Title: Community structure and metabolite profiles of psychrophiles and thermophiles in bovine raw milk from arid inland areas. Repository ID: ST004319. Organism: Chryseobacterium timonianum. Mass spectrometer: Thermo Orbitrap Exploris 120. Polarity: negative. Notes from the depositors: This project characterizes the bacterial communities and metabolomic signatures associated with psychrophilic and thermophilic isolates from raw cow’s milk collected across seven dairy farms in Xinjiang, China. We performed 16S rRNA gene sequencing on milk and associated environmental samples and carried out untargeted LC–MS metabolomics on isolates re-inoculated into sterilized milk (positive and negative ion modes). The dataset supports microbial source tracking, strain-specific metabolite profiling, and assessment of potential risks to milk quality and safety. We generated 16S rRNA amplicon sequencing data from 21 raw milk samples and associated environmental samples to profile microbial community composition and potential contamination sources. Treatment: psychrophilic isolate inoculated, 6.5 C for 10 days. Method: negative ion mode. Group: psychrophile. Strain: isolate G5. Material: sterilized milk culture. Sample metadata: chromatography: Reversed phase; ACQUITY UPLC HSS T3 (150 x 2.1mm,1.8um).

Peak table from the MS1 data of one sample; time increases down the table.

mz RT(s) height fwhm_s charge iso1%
447.0840 420 1.4e5 9 - -
931.6136 420 1.2e5 4 - -
797.5975 420 1.2e5 3 - -
662.1445 421 1.7e5 5 - -
467.4476 421 1.4e5 16 - -
632.1707 421 1.4e5 10 - -
582.1421 421 1.3e5 5 - -
508.1048 421 1.3e5 3 - -
359.1302 421 1.2e5 3 - -
746.5092 421 1.2e5 5 - -
770.5217 421 9.4e4 3 - -
699.9816 421 1.8e5 13 - -
462.0988 421 1.7e5 35 - -
621.2734 421 1.5e5 5 - -
817.5701 421 1.4e5 2 - -
705.4724 421 1.4e5 4 - -
719.3546 421 1.3e5 11 - -
517.4302 421 1.2e5 5 - -
317.7795 421 1.2e5 2 - -
349.2418 421 1.1e5 3 - -
587.2575 421 1.0e5 4 - -
685.4830 421 9.4e4 2 - -
769.5712 421 1.8e5 24 - -
754.3710 421 1.5e5 3 - -
716.1596 421 1.4e5 6 - -
199.8512 421 1.4e5 6 - -
669.0861 421 1.2e5 3 - -
885.6016 421 1.1e5 3 - -
955.1849 421 1.0e5 3 - -
437.4003 422 1.3e5 2 - -
910.1216 422 1.2e5 4 - -
700.1694 422 1.7e5 22 - -
234.8202 422 1.2e5 2 - -
930.5544 422 1.0e5 3 - -
311.2597 422 9.8e4 2 - -
409.4055 422 1.7e5 29 - -
433.2631 422 1.6e5 5 - -
712.4869 422 1.5e5 4 - -
734.5067 422 1.5e5 12 - -
487.2511 422 1.4e5 3 - -
585.2983 422 1.3e5 7 - -
680.6203 422 1.2e5 2 - -
936.5990 422 8.5e4 2 - -
453.2718 423 1.5e5 2 - -
674.3976 423 1.4e5 20 - -
519.0673 423 1.3e5 3 - -
662.2784 423 1.3e5 3 - -
686.4262 423 1.2e5 7 - -
572.4363 423 1.6e5 1 - -
750.5369 423 1.6e5 20 - -
846.1090 423 1.2e5 3 - -
517.4300 423 1.2e5 3 - -
114.9369 423 9.5e4 4 - -
730.6492 423 8.3e4 2 - -
836.3315 423 1.6e5 7 - -
763.5775 423 1.4e5 4 - -
853.1833 423 1.3e5 3 - -
464.1271 423 1.3e5 5 - -
465.8765 423 1.3e5 3 - -
484.2819 423 9.4e4 2 - -
907.7014 424 1.6e5 12 - -
520.1779 424 1.6e5 10 - -
447.0836 424 1.5e5 2 - -
743.6215 424 1.1e5 2 - -
337.1878 424 9.0e4 2 - -
256.2366 424 1.5e5 7 - -
657.1206 424 1.2e5 4 - -
823.3693 424 1.1e5 2 - -
689.6064 425 1.1e5 3 - -
699.9816 425 1.8e5 3 - -
294.1796 425 1.7e5 6 - -
698.4838 425 1.4e5 3 - -
656.4947 425 1.4e5 2 - -
497.0746 425 1.4e5 17 - -
117.9330 425 1.2e5 3 - -
745.3917 425 1.2e5 13 - -
933.7323 425 1.1e5 3 - -
676.4996 425 1.5e5 3 - -
845.6520 425 1.2e5 1 - -
575.1097 425 1.1e5 2 - -
944.5702 426 1.2e5 3 - -
397.2028 426 1.1e5 2 - -
370.3411 426 1.1e5 2 - -
544.2806 426 1.1e5 6 - -
631.3472 426 9.8e4 2 - -
700.6395 426 1.7e5 27 - -
393.1957 426 1.4e5 2 - -
910.1219 426 1.3e5 3 - -
701.3441 426 1.3e5 6 - -
988.7715 426 1.3e5 3 - -
584.4363 426 1.8e5 2 - -
464.1269 426 1.4e5 9 - -
662.1441 426 1.3e5 6 - -
808.6259 426 1.2e5 1 - -
917.1968 426 1.1e5 2 - -
912.7040 426 1.1e5 2 - -
465.4317 426 1.5e5 7 - -
576.4757 426 1.5e5 10 - -
682.5120 426 1.2e5 5 - -
703.5285 426 1.1e5 2 - -
777.3633 426 1.1e5 2 - -
579.0348 426 1.0e5 4 - -
861.6970 427 1.3e5 6 - -
160.9357 427 1.3e5 6 - -
125.9290 427 1.2e5 5 - -
848.4473 427 1.2e5 4 - -
657.1930 427 1.2e5 3 - -
874.7086 427 1.2e5 3 - -
405.0893 427 1.2e5 3 - -
773.4071 427 1.1e5 4 - -
860.6360 427 1.1e5 2 - -
137.9868 427 1.0e5 2 - -
719.3546 428 1.4e5 4 - -
101.9339 428 1.1e5 3 - -
698.3870 428 1.6e5 13 - -
509.1703 428 1.3e5 7 - -
718.4756 428 1.2e5 6 - -
649.0900 428 1.0e5 2 - -
986.7575 428 1.5e5 32 - -
724.9878 428 1.5e5 5 - -
425.1972 428 1.4e5 4 - -
931.7825 428 9.9e4 4 - -
137.8920 428 1.7e5 12 - -
715.1292 428 1.7e5 26 - -
356.1868 428 1.7e5 2 - -
766.5397 428 1.6e5 8 - -
368.9766 428 1.5e5 10 - -
796.5957 428 1.5e5 3 - -
294.8314 428 1.4e5 2 - -
134.8654 428 1.3e5 2 - -
527.3169 428 1.1e5 8 - -
696.6163 428 1.0e5 5 - -
284.2679 429 1.8e5 14 - -
632.1710 429 1.4e5 14 - -
451.3102 429 1.3e5 2 - -
763.1476 429 1.1e5 3 - -
955.7229 429 1.8e5 18 - -
787.3982 429 1.7e5 14 - -
740.6423 429 1.6e5 19 - -
735.4795 429 1.5e5 3 - -
576.1861 429 1.5e5 41 - -
391.2521 429 1.3e5 3 - -
815.4993 429 1.2e5 2 - -
571.4767 429 1.1e5 1 - -
738.5072 429 1.2e5 3 - -
687.4663 430 1.8e5 6 - -
486.2686 430 9.7e4 1 - -
632.4945 430 1.8e5 2 - -
627.5394 430 1.7e5 5 - -
225.0617 430 1.5e5 8 - -
472.2411 430 1.2e5 7 - -
700.1691 430 1.1e5 3 - -
912.7037 430 1.0e5 2 - -
575.1096 430 1.3e5 6 - -
239.0672 430 9.6e4 4 - -
910.1209 430 1.5e5 6 - -
696.6155 430 1.4e5 2 - -
160.9356 430 1.4e5 5 - -
863.6443 430 1.3e5 6 - -
700.6077 430 1.3e5 2 - -
659.1883 430 8.7e4 3 - -
579.1433 431 1.7e5 5 - -
944.5692 431 1.1e5 4 - -
588.3286 431 1.3e5 8 - -
834.5219 431 1.3e5 3 - -
694.5423 431 1.2e5 3 - -
256.2365 431 1.2e5 3 - -
134.8655 431 1.1e5 2 - -
349.2414 431 1.1e5 3 - -
161.9137 431 1.1e5 3 - -
493.3378 431 9.8e4 3 - -
621.2736 431 1.5e5 9 - -
933.7331 431 1.3e5 3 - -
611.1152 431 1.3e5 3 - -
631.3473 431 1.3e5 2 - -
662.2776 431 1.2e5 4 - -
611.1619 431 1.2e5 3 - -
294.1797 432 1.7e5 17 - -
769.5701 432 1.6e5 3 - -
777.3628 432 1.5e5 3 - -
603.5036 432 1.5e5 7 - -
529.2899 432 1.3e5 2 - -
318.7783 432 1.3e5 1 - -
776.5466 432 1.2e5 3 - -
843.7328 432 1.1e5 1 - -
449.2951 432 1.1e5 4 - -
745.3915 432 1.3e5 10 - -
928.6898 432 1.8e5 7 - -
957.5313 432 1.6e5 6 - -
760.5235 432 1.1e5 3 - -
930.5543 433 1.1e5 5 - -
437.4370 433 1.4e5 5 - -
812.5739 433 1.3e5 1 - -
680.6198 433 1.4e5 2 - -
876.5058 434 1.6e5 36 - -
519.0673 434 1.4e5 10 - -
646.1554 434 1.3e5 3 - -
823.3693 434 1.1e5 5 - -
719.3544 434 1.7e5 5 - -
624.2588 434 1.5e5 6 - -
